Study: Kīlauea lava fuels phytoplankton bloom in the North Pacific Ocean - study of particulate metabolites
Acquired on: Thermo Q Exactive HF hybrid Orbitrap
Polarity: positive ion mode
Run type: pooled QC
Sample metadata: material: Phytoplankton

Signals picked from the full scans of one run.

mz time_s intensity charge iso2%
200.0328 452 5.6e4 - -
119.0858 452 3.6e4 - -
286.1569 452 1.1e5 - -
287.1625 452 4.9e4 - -
248.2493 452 3.3e4 - -
274.0897 452 3.1e4 - -
95.0497 453 3.2e5 - -
99.0141 454 5.1e4 - -
221.0768 454 3.1e4 - -
330.1799 454 5.1e4 - -
138.9317 455 5.0e4 - -
213.9247 455 5.0e4 - -
166.8991 455 4.1e4 - -
218.9367 455 3.3e4 - -
145.0727 455 3.1e4 - -
329.1737 455 4.6e4 - -
139.1029 455 3.3e4 - -
187.1264 455 3.2e4 - -
214.2519 455 3.1e4 - -
110.0801 455 3.1e4 - -
112.0760 455 3.1e4 - -
95.0444 456 4.4e5 - -
125.0381 456 2.9e5 - -
202.2166 456 1.0e5 - -
95.5461 456 5.6e4 - -
484.2699 456 2.2e5 1 -
101.9801 456 1.4e5 - -
122.4760 456 5.9e4 - -
144.8903 456 5.4e4 - -
154.8887 456 4.2e4 - -
98.0140 456 3.6e4 - -
169.1224 457 3.5e4 - -
99.0141 458 3.7e4 - -
295.1414 458 4.1e4 - -
111.0238 458 3.7e4 - -
203.9309 458 3.6e4 - -
149.9881 458 3.4e4 - -
267.1592 460 1.7e5 - -
198.1854 460 8.0e4 - -
249.1486 460 6.5e4 - -
214.1802 461 9.3e4 - -
123.5507 461 7.4e4 - -
213.0184 461 3.5e4 - -
197.1538 461 8.2e4 - -
183.1018 461 3.7e4 - -
130.0081 462 3.6e5 - -
125.0381 462 2.9e5 - -
90.0083 462 5.3e4 - -
133.5301 462 4.8e4 - -
131.0350 462 4.0e4 - -
99.9879 462 3.9e4 - -
115.0756 462 3.6e4 - -
122.6179 462 3.4e4 - -
344.8096 462 3.4e4 - -
145.0734 462 3.2e4 - -
99.0142 462 6.7e4 - -
98.0140 462 4.3e4 - -
110.0806 462 4.3e4 - -
171.9595 462 3.4e4 - -
112.0375 463 4.1e4 - -
111.0238 463 3.3e4 - -
170.9809 463 3.3e4 - -
132.0353 464 7.4e4 - -
262.9685 464 4.3e4 - -
157.0858 464 3.5e4 - -
337.8570 464 3.4e4 - -
175.0028 464 3.1e4 - -
95.0496 465 2.9e5 - -
317.0914 465 4.1e4 - -
119.0857 465 3.7e4 - -
262.0497 465 7.3e4 - -
372.0633 465 6.5e4 - -
125.0711 465 4.5e4 - -
90.0089 465 4.4e4 - -
209.5730 465 3.7e4 - -
200.5864 465 3.6e4 - -
354.0889 465 3.6e4 - -
180.5438 465 3.4e4 - -
320.0571 465 3.3e4 - -
315.0957 465 3.2e4 - -
97.9692 465 3.1e4 - -
244.9575 466 2.5e5 - -
246.9545 466 1.9e5 - -
293.9995 466 1.5e5 - -
185.9647 466 1.4e5 - -
274.0896 466 9.0e4 - -
254.9863 466 7.5e4 - -
226.9912 466 7.0e4 - -
203.9310 466 6.7e4 - -
173.9600 466 5.5e4 - -
285.9842 466 5.2e4 - -
190.0582 466 4.8e4 - -
131.0351 466 4.6e4 - -
264.9648 466 4.6e4 - -
195.0508 466 4.3e4 - -
327.8778 466 4.1e4 - -
189.0648 466 3.9e4 - -
153.9983 466 3.8e4 - -
185.1148 466 3.8e4 - -
200.0125 466 3.7e4 - -
287.9810 466 3.7e4 - -
279.0306 466 3.2e4 - -
112.0183 466 4.3e5 - -
348.2744 466 7.5e4 - -
329.0397 466 4.0e4 - -
185.1538 468 3.3e4 - -
101.0794 468 3.1e4 - -
276.0148 469 5.7e4 - -
236.0718 469 3.8e4 - -
95.0444 469 4.3e5 - -
309.1311 469 1.5e5 1 -
290.2689 469 5.8e4 - -
357.1688 469 4.7e4 - -
251.2005 469 3.3e4 - -
304.1756 470 8.8e4 - -
113.0600 470 7.4e4 - -
311.9047 470 3.2e4 - -
116.1437 470 7.1e4 - -
115.0950 470 3.3e4 - -
201.1499 470 3.1e4 - -
130.0081 471 3.8e5 - -
144.8898 471 4.3e4 - -
304.6905 471 3.9e4 - -
251.1277 472 3.4e4 - -
189.0647 473 3.1e4 - -
262.2379 473 9.3e4 - -
225.0547 473 4.7e4 - -
166.0976 473 3.3e4 - -
190.9792 474 4.2e4 - -
265.1040 474 1.3e5 - -
102.3008 474 5.0e4 - -
199.5656 475 4.2e4 - -
319.9367 475 3.5e4 - -
137.0962 475 3.1e4 - -
272.1857 475 4.5e5 1 -
102.0915 475 1.1e5 - -
208.5966 475 7.0e4 - -
171.1379 475 3.2e4 - -
300.2171 476 1.5e5 - -
195.1381 476 1.3e5 - -
122.4758 476 6.3e4 - -
109.9596 476 6.0e4 - -
277.1411 476 5.8e4 - -
144.8904 476 5.6e4 - -
213.9269 476 5.6e4 - -
151.1482 476 4.9e4 - -
110.0821 476 3.8e4 - -
119.0858 476 3.6e4 - -
102.0917 477 9.2e4 - -
353.1573 477 6.7e4 - -
213.9243 477 5.8e4 - -
249.1851 477 3.6e4 - -
348.2020 477 1.1e5 - -
370.2589 477 6.6e4 - -
317.2113 477 6.2e4 - -
122.6181 477 5.6e4 - -
145.0732 477 5.3e4 - -
214.2531 477 5.1e4 - -
139.1035 477 4.7e4 - -
167.1262 477 4.0e4 - -
95.0444 478 4.1e5 - -
266.1727 478 3.2e5 - -
95.0496 478 3.0e5 - -
198.1853 478 2.7e5 1 -
289.2485 478 2.3e5 1 -
180.1746 478 1.8e5 - -
181.1587 478 7.1e4 - -
163.1482 478 6.0e4 - -
209.1537 478 5.8e4 - -
90.0089 478 4.7e4 - -
267.1590 478 3.7e4 - -
112.0375 478 3.1e4 - -
245.1749 478 6.0e4 - -
125.0452 478 5.3e4 - -
166.9005 478 4.0e4 - -
130.0081 479 3.8e5 - -
358.1748 479 1.6e5 - -
236.0856 479 1.2e5 - -
312.1693 479 6.4e4 - -
359.1806 479 8.6e4 - -
243.1592 479 4.1e4 - -
133.5302 479 3.3e4 - -
211.9885 479 3.2e4 - -
231.1590 480 1.4e5 - -
102.0877 480 1.2e5 - -
351.1593 480 6.5e4 - -
196.5966 480 6.1e4 - -
213.1484 480 4.5e4 - -
167.1431 480 3.7e4 - -
149.1326 480 3.6e4 - -
213.0184 482 3.5e4 - -
159.0063 482 3.3e4 - -
311.1363 482 6.6e4 - -
195.1017 482 5.9e4 - -
90.0087 482 4.6e4 - -
225.9869 482 3.2e4 - -
319.9366 482 3.1e4 - -
104.0091 483 4.8e4 - -
101.9799 483 1.9e5 - -
111.0920 483 8.5e4 - -
